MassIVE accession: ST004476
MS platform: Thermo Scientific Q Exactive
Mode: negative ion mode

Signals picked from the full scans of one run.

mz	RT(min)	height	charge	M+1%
106.986	6.17	1.0e5	-	-
138.860	6.17	7.6e4	-	-
294.960	6.17	7.3e4	-	-
182.988	6.17	5.9e4	-	-
116.929	6.18	2.0e5	-	-
160.935	6.18	1.7e5	-	-
262.955	6.18	1.3e5	-	-
156.001	6.18	1.0e5	-	-
124.984	6.18	9.6e4	-	-
119.078	6.18	9.5e4	-	-
87.020	6.18	8.4e4	-	-
101.981	6.18	7.3e4	-	-
145.971	6.18	6.2e4	-	-
196.983	6.18	6.1e4	-	-
82.041	6.18	5.6e4	-	-
376.963	6.18	5.0e4	-	-
158.939	6.19	2.1e5	-	-
119.976	6.19	1.4e5	-	-
418.974	6.19	8.8e4	-	-
106.041	6.19	8.7e4	-	-
269.212	6.19	7.1e4	-	-
360.989	6.20	2.0e5	-	-
278.986	6.20	1.8e5	-	-
215.015	6.20	1.2e5	-	-
311.168	6.20	1.1e5	-	-
166.984	6.20	8.7e4	-	-
325.184	6.20	8.4e4	-	-
122.022	6.21	3.9e5	-	-
197.048	6.21	3.6e5	-	-
246.981	6.21	2.7e5	-	-
316.979	6.21	2.6e5	-	-
265.075	6.21	2.3e5	-	-
299.006	6.21	2.3e5	-	-
120.017	6.21	2.0e5	-	-
180.037	6.21	2.0e5	-	-
328.984	6.21	1.8e5	-	-
245.043	6.21	1.6e5	-	-
442.992	6.21	1.4e5	-	-
171.027	6.21	1.3e5	-	-
267.090	6.21	1.1e5	-	-
318.974	6.21	1.1e5	-	-
346.260	6.21	9.4e4	-	-
417.322	6.21	9.1e4	-	-
180.957	6.21	8.6e4	-	-
107.036	6.21	5.0e4	-	-
731.012	6.22	3.1e5	-	-
780.000	6.22	1.7e5	-	-
155.032	6.22	1.7e5	-	-
390.001	6.23	4.5e5	-	-
615.994	6.23	2.2e5	-	-
428.022	6.23	2.0e5	-	-
697.998	6.23	1.8e5	-	-
381.009	6.23	1.6e5	-	-
472.003	6.24	2.3e5	-	-
862.003	6.24	2.0e5	-	-
222.986	6.24	1.9e5	-	-
203.032	6.24	1.8e5	-	-
932.026	6.25	2.9e5	-	-
389.291	6.25	2.5e5	-	-
113.993	6.25	2.3e5	-	-
986.010	6.25	1.9e5	-	-
510.025	6.25	9.8e4	-	-
469.358	6.26	3.4e5	-	-
563.013	6.26	3.4e5	-	-
718.047	6.26	2.2e5	-	-
398.982	6.26	1.2e5	-	-
125.993	6.26	1.2e5	-	-
97.027	6.26	1.2e5	-	-
455.013	6.27	4.1e5	-	-
891.526	6.27	2.3e5	-	-
468.702	6.28	4.6e5	-	-
757.042	6.28	4.3e5	-	-
308.031	6.28	4.2e5	-	-
798.543	6.28	2.2e5	-	-
932.527	6.28	1.3e5	-	-
292.003	6.28	1.2e5	-	-
72.072	6.28	8.5e4	-	-
124.002	6.29	4.4e5	-	-
592.033	6.29	4.0e5	-	-
973.027	6.30	4.4e5	-	-
740.003	6.30	3.3e5	-	-
550.616	6.30	2.6e5	-	-
658.000	6.30	2.6e5	-	-
526.987	6.30	1.2e5	-	-
200.972	6.30	1.1e5	-	-
577.548	6.30	9.9e4	-	-
85.595	6.30	7.3e4	-	-
72.455	6.30	6.8e4	-	-
897.497	6.31	4.2e5	-	-
362.982	6.31	4.0e5	-	-
282.975	6.31	2.6e5	-	-
691.186	6.31	2.5e5	-	-
551.446	6.31	2.4e5	-	-
305.854	6.31	1.2e5	-	-
636.043	6.32	2.7e5	-	-
822.005	6.32	1.2e5	-	-
469.354	6.33	4.1e5	-	-
675.039	6.33	3.7e5	-	-
645.517	6.33	3.0e5	-	-
140.009	6.33	2.3e5	-	-
619.020	6.33	1.1e5	-	-
209.999	6.33	3.5e5	-	-
374.006	6.33	2.0e5	-	-
304.969	6.33	9.9e4	-	-
768.521	6.34	4.6e5	2	47
932.025	6.34	3.0e5	-	-
891.525	6.34	2.6e5	-	-
550.619	6.34	2.2e5	-	-
575.996	6.34	1.9e5	-	-
97.026	6.35	1.4e5	-	-
850.523	6.36	4.4e5	-	-
635.014	6.36	3.2e5	-	-
563.013	6.36	3.0e5	-	-
157.012	6.36	2.6e5	-	-
223.915	6.36	1.4e5	-	-
809.523	6.37	3.0e5	-	-
727.519	6.37	2.8e5	-	-
591.024	6.37	2.7e5	-	-
82.003	6.38	4.4e5	-	-
537.016	6.38	2.7e5	-	-
973.529	6.38	1.8e5	-	-
128.005	6.38	1.6e5	-	-
82.030	6.38	8.9e4	-	-
563.514	6.39	1.8e5	-	-
986.011	6.40	9.5e4	-	-
717.019	6.40	8.6e4	-	-
155.032	6.41	2.1e5	-	-
224.999	6.41	1.7e5	-	-
88.040	6.41	7.2e4	-	-
821.503	6.41	6.6e4	-	-
780.000	6.42	2.4e5	-	-
264.016	6.43	2.7e5	-	-
82.003	6.44	4.1e5	-	-
615.995	6.44	2.7e5	-	-
171.027	6.44	2.4e5	-	-
272.018	6.44	6.7e4	-	-
226.027	6.45	3.1e5	-	-
862.003	6.45	2.1e5	-	-
82.002	6.45	2.0e5	-	-
471.008	6.45	1.9e5	-	-
223.058	6.45	1.8e5	-	-
170.043	6.45	1.7e5	-	-
306.198	6.45	5.3e4	-	-
122.022	6.46	4.6e5	-	-
140.009	6.46	2.1e5	-	-
480.984	6.46	1.9e5	-	-
238.093	6.46	1.9e5	-	-
381.009	6.47	1.7e5	-	-
698.499	6.47	1.6e5	-	-
279.092	6.47	1.5e5	-	-
739.499	6.47	1.5e5	-	-
108.013	6.47	2.8e5	-	-
398.982	6.47	1.6e5	-	-
932.525	6.47	1.6e5	-	-
510.024	6.47	8.8e4	-	-
114.020	6.47	5.1e4	-	-
190.015	6.48	4.2e5	-	-
533.991	6.48	2.3e5	-	-
822.004	6.48	1.4e5	-	-
125.993	6.48	1.3e5	-	-
137.036	6.48	1.1e5	-	-
238.994	6.49	3.8e5	-	-
120.017	6.49	2.1e5	-	-
140.009	6.49	1.4e5	-	-
140.799	6.49	1.4e5	-	-
463.012	6.49	1.3e5	-	-
400.977	6.49	7.6e4	-	-
118.993	6.50	2.1e5	-	-
141.045	6.51	3.4e5	-	-
113.025	6.51	1.9e5	-	-
575.996	6.51	1.5e5	-	-
86.025	6.51	6.6e4	-	-
328.984	6.52	3.0e5	-	-
141.125	6.52	1.6e5	-	-
140.909	6.52	1.2e5	-	-
203.032	6.52	1.2e5	-	-
352.213	6.52	5.5e4	-	-
575.494	6.52	5.5e4	-	-
101.024	6.53	4.4e5	-	-
135.051	6.53	1.9e5	-	-
182.013	6.53	1.2e5	-	-
135.045	6.53	1.1e5	-	-
832.981	6.53	6.1e4	-	-
140.009	6.54	1.5e5	-	-
267.090	6.54	1.3e5	-	-
105.955	6.54	6.2e4	-	-
844.963	6.54	4.4e4	-	-
389.291	6.55	3.2e5	-	-
697.998	6.55	2.1e5	-	-
346.260	6.55	1.3e5	-	-
141.218	6.55	9.3e4	-	-
472.003	6.56	2.4e5	-	-
610.068	6.56	2.4e5	-	-
299.006	6.56	2.1e5	-	-
180.957	6.56	1.3e5	-	-
692.072	6.56	1.2e5	-	-
554.006	6.56	1.1e5	-	-
396.948	6.56	1.0e5	-	-
201.020	6.56	8.7e4	-	-
144.077	6.57	1.7e5	-	-
627.975	6.57	9.0e4	-	-
112.986	6.58	3.2e5	-	-
709.978	6.58	9.3e4	-	-
140.809	6.58	5.2e4	-	-
528.066	6.59	4.4e5	-	-
238.994	6.59	2.9e5	-	-
74.024	6.59	2.5e5	-	-
215.015	6.59	1.9e5	-	-
239.059	6.59	1.7e5	-	-
181.035	6.59	1.4e5	-	-
318.974	6.59	1.2e5	-	-
283.060	6.59	1.1e5	-	-
614.985	6.59	8.8e4	-	-
316.978	6.60	2.7e5	-	-
120.017	6.60	2.2e5	-	-
102.056	6.60	1.2e5	-	-
137.028	6.61	1.3e5	-	-
417.322	6.61	1.2e5	-	-
197.048	6.62	4.3e5	-	-
201.025	6.62	2.1e5	-	-
221.030	6.62	1.3e5	-	-
239.077	6.62	1.0e5	-	-
249.025	6.62	9.0e4	-	-
166.015	6.62	8.7e4	-	-
136.040	6.62	8.6e4	-	-
88.040	6.62	7.6e4	-	-
181.091	6.62	7.5e4	-	-
142.040	6.62	4.9e4	-	-
73.029	6.62	4.4e5	-	-
256.086	6.62	4.3e5	-	-
265.075	6.62	2.9e5	-	-
180.038	6.62	2.4e5	-	-
304.039	6.62	1.3e5	-	-
165.041	6.62	1.2e5	-	-
108.046	6.62	1.0e5	-	-
131.071	6.62	9.8e4	-	-
283.028	6.62	8.0e4	-	-
504.971	6.62	7.5e4	-	-
97.026	6.62	7.2e4	-	-
196.994	6.62	6.6e4	-	-
470.024	6.62	4.7e4	-	-
87.009	6.63	3.4e5	-	-
114.936	6.63	1.9e5	-	-
105.955	6.63	1.8e5	-	-
235.181	6.63	1.4e5	-	-
322.124	6.63	1.2e5	-	-
325.184	6.63	8.9e4	-	-
586.973	6.63	7.9e4	-	-
386.042	6.63	7.5e4	-	-
168.066	6.63	7.2e4	-	-
658.975	6.63	7.0e4	-	-
390.294	6.63	6.1e4	-	-
217.012	6.63	5.9e4	-	-
92.025	6.63	5.6e4	-	-
200.023	6.64	3.0e5	-	-
156.912	6.64	2.4e5	-	-
119.076	6.64	2.3e5	-	-
311.168	6.64	9.9e4	-	-
92.011	6.64	9.5e4	-	-
239.129	6.64	8.4e4	-	-
154.994	6.64	8.1e4	-	-
266.187	6.64	6.1e4	-	-
136.041	6.64	4.9e4	-	-
224.165	6.65	5.9e4	-	-
140.815	6.65	4.7e4	-	-
158.910	6.66	8.5e4	-	-
214.039	6.66	6.2e4	-	-
235.973	6.66	5.1e4	-	-
130.059	6.66	4.6e4	-	-
165.022	6.66	4.4e4	-	-
103.957	6.67	3.8e5	-	-
158.939	6.67	3.5e5	-	-
132.868	6.67	2.9e5	-	-
141.000	6.67	2.2e5	-	-
215.051	6.67	8.8e4	-	-
162.940	6.67	5.9e4	-	-
105.955	6.68	1.8e5	-	-
532.982	6.68	1.0e5	-	-
450.979	6.68	1.0e5	-	-
222.036	6.68	9.1e4	-	-
598.954	6.68	6.4e4	-	-
680.957	6.68	6.0e4	-	-
129.976	6.68	5.5e4	-	-
201.025	6.69	2.7e5	-	-
135.045	6.69	1.3e5	-	-
159.887	6.69	1.2e5	-	-
112.923	6.69	6.8e4	-	-
242.051	6.69	6.3e4	-	-
516.951	6.69	6.0e4	-	-
468.044	6.69	5.8e4	-	-
233.991	6.69	5.5e4	-	-
304.853	6.69	4.8e4	-	-
121.039	6.70	2.8e5	-	-
118.993	6.70	2.7e5	-	-
119.976	6.70	2.4e5	-	-
124.984	6.70	1.7e5	-	-
98.949	6.70	1.7e5	-	-
294.013	6.70	9.5e4	-	-
161.885	6.70	6.9e4	-	-
166.051	6.70	5.9e4	-	-
191.108	6.70	5.6e4	-	-
147.963	6.71	1.6e5	-	-
232.975	6.71	5.7e4	-	-
157.976	6.72	1.7e5	-	-
158.989	6.72	1.7e5	-	-
148.952	6.72	7.9e4	-	-
106.024	6.72	7.3e4	-	-
201.983	6.72	7.1e4	-	-
434.948	6.72	7.0e4	-	-
138.860	6.72	4.8e4	-	-
112.004	6.72	4.6e4	-	-
82.041	6.72	4.5e4	-	-
278.000	6.72	4.2e4	-	-
101.981	6.73	1.7e5	-	-
159.939	6.73	1.3e5	-	-
158.910	6.73	7.4e4	-	-
155.874	6.73	7.4e4	-	-
172.958	6.73	6.6e4	-	-
161.935	6.73	4.9e4	-	-
160.935	6.74	4.3e5	-	-
150.921	6.74	1.3e5	-	-
368.976	6.74	1.1e5	-	-
136.862	6.74	1.0e5	-	-
157.994	6.74	1.0e5	-	-
180.923	6.74	8.1e4	-	-
239.129	6.74	6.0e4	-	-
100.946	6.74	5.6e4	-	-
127.015	6.74	5.3e4	-	-
203.023	6.74	4.4e4	-	-
94.981	6.75	4.4e5	-	-
136.863	6.75	3.1e5	-	-
314.946	6.75	2.3e5	-	-
352.945	6.75	1.1e5	-	-
165.021	6.75	7.3e4	-	-
76.012	6.75	5.8e4	-	-
331.959	6.75	4.7e4	-	-
119.077	6.76	2.6e5	-	-
238.969	6.76	6.0e4	-	-
388.021	6.76	4.7e4	-	-
106.986	6.77	1.1e5	-	-
182.988	6.77	5.7e4	-	-
90.010	6.77	4.5e4	-	-
286.974	6.78	1.7e5	-	-
310.935	6.78	1.2e5	-	-
262.028	6.78	5.1e4	-	-
188.905	6.78	4.9e4	-	-
376.907	6.78	4.7e4	-	-
246.981	6.79	4.3e5	1	6
133.051	6.79	8.5e4	-	-
112.999	6.79	7.9e4	-	-
400.868	6.79	7.7e4	-	-
93.035	6.79	5.7e4	-	-
328.000	6.79	4.9e4	-	-
120.041	6.79	4.3e4	-	-
119.054	6.80	2.6e5	-	-
181.014	6.80	1.8e5	-	-
88.004	6.80	1.6e5	-	-
334.896	6.80	7.1e4	-	-
294.903	6.81	1.1e5	-	-
248.973	6.81	9.1e4	-	-
440.886	6.81	5.2e4	-	-
259.130	6.81	4.3e4	-	-
204.970	6.83	3.4e5	-	-
270.942	6.83	1.7e5	-	-
144.975	6.83	7.7e4	-	-
201.113	6.83	7.3e4	-	-
100.986	6.83	6.2e4	-	-
119.076	6.84	2.4e5	-	-
126.905	6.86	4.5e5	-	-
202.033	6.86	6.2e4	-	-
228.932	6.87	2.2e5	-	-
188.939	6.87	1.4e5	-	-
158.043	6.87	6.4e4	-	-
356.904	6.87	5.7e4	-	-
162.960	6.88	2.9e5	-	-
140.963	6.89	4.2e5	-	-
164.039	6.90	3.3e5	-	-
376.066	6.91	5.1e4	-	-
313.909	6.91	4.3e4	-	-
126.905	6.92	4.5e5	-	-
145.971	6.92	1.3e5	-	-
171.066	6.92	1.0e5	-	-
249.955	6.92	8.2e4	-	-
245.997	6.92	7.4e4	-	-
105.019	6.92	6.2e4	-	-
172.958	6.92	4.9e4	-	-
289.948	6.92	4.6e4	-	-
118.994	6.93	2.2e5	-	-
207.945	6.93	1.1e5	-	-
272.922	6.93	5.8e4	-	-
273.917	6.93	5.2e4	-	-
194.906	6.94	1.1e5	-	-
265.083	6.96	1.6e5	-	-
235.953	6.96	5.6e4	-	-
156.028	6.97	1.9e5	-	-
249.986	6.97	6.2e4	-	-
430.390	6.98	4.8e4	-	-
141.071	6.99	3.9e5	-	-
105.019	7.01	5.4e4	-	-
273.008	7.02	1.9e5	-	-
